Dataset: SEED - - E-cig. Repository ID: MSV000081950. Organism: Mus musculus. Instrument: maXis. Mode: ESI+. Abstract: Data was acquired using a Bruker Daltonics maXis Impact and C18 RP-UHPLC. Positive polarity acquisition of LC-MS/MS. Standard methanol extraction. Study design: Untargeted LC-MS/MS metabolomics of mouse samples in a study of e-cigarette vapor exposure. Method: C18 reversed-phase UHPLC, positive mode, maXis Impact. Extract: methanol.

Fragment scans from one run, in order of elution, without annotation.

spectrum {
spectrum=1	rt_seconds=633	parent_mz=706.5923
Peak m/z    intensity %
-----------------------
190.8987    100
284.8152    25
}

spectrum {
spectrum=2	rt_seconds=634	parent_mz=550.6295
Peak m/z    intensity %
-----------------------
298.3447    4
550.6271    100
}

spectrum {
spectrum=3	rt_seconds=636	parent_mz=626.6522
Peak m/z    intensity %
-----------------------
190.9004    16
478.9931    10
541.0110    13
542.0098    5
559.0250    5
623.0336    100
624.0345    61
625.0413    9
}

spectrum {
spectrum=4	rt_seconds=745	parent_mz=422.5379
Peak m/z    intensity %
-----------------------
98.9729     9
112.9908    12
116.9843    6
131.0004    100
149.0101    46
167.0190    6
269.9349    6
289.9386    6
291.9330    11
319.9906    8
331.9555    9
351.9540    8
393.9692    13
415.9709    7
}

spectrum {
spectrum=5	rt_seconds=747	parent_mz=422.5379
Peak m/z    intensity %
-----------------------
82.9799     5
98.9743     11
112.9902    13
130.9994    100
134.9953    7
149.0117    42
167.0222    17
289.9464    6
291.9327    10
331.9542    11
333.9479    5
351.9617    9
393.9698    11
415.9677    8
}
